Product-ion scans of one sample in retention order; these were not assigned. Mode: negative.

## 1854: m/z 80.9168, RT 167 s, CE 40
mz_values <- c(80.917)
intensity_values <- c(100.00)

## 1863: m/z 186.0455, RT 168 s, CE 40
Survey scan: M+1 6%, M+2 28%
mz_values <- c(71.014, 114.025, 115.021, 186.046)
intensity_values <- c(4.74, 84.33, 3.23, 100.00)

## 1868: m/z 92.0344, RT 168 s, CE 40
mz_values <- c(65.015, 66.010, 74.024, 90.019, 92.035)
intensity_values <- c(1.79, 2.82, 1.40, 0.77, 100.00)

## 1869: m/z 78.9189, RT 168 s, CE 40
mz_values <- c(78.919, 78.959, 79.018)
intensity_values <- c(100.00, 3.25, 7.73)

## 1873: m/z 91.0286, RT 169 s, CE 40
mz_values <- c(89.014, 91.029)
intensity_values <- c(1.09, 100.00)

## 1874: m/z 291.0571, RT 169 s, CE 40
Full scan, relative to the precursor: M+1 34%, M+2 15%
mz_values <- c(89.025, 114.989, 116.929, 126.989, 127.026, 129.004, 184.994, 199.010, 201.026, 201.074, 202.079, 203.087, 219.036, 291.058)
intensity_values <- c(2.23, 3.94, 2.60, 3.27, 2.30, 57.71, 6.28, 38.99, 100.00, 5.94, 23.33, 20.73, 2.65, 5.98)

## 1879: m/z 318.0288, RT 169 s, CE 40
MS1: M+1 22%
mz_values <- c(71.051, 84.939, 89.024, 99.926, 100.934, 103.931, 116.929, 125.966, 153.961, 170.939, 201.040, 201.048, 201.071, 202.079, 203.087, 205.965, 208.008, 217.052, 235.976, 236.004, 238.016, 251.997, 253.248, 256.030, 282.008, 318.029)
intensity_values <- c(2.54, 3.07, 3.00, 6.41, 20.00, 2.87, 100.00, 6.82, 5.13, 3.41, 2.86, 2.78, 26.10, 84.91, 66.21, 4.57, 4.74, 3.40, 3.65, 7.12, 12.71, 16.52, 3.07, 3.20, 7.82, 61.28)

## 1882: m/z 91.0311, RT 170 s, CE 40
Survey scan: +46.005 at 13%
mz_values <- c(89.013, 91.029)
intensity_values <- c(1.35, 100.00)

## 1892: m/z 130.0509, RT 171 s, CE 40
mz_values <- c(88.040, 130.052)
intensity_values <- c(100.00, 12.94)

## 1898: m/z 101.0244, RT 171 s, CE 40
mz_values <- c(55.019, 101.025)
intensity_values <- c(74.94, 100.00)

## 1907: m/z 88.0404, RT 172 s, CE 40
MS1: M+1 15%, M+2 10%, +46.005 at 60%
mz_values <- c(71.014, 77.894, 88.040)
intensity_values <- c(4.90, 3.01, 100.00)

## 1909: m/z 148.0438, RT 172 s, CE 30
mz_values <- c(61.980, 90.895, 137.913)
intensity_values <- c(100.00, 94.34, 93.61)

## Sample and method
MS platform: Thermo Orbitrap Exploris 120
Preparation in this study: Colon (25 mg) homogenised in cold 80% methanol, dried, reconstituted; HILIC ( Premier ZHILIC) on Orbitrap Exploris 120, negative ESI, m/z 70-1050, pooled QC runs.
Run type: pooled QC
Sample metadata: material: Colon; chromatography: HILIC; Premier ZHILIC column (2.1 × 100 mm, 1.7 μm)
Study: In Vivo Metabolic Flux Analysis of Glycolysis and the Pentose Phosphate Pathway Using U-¹³C-Glucose Stable Isotope Tracing
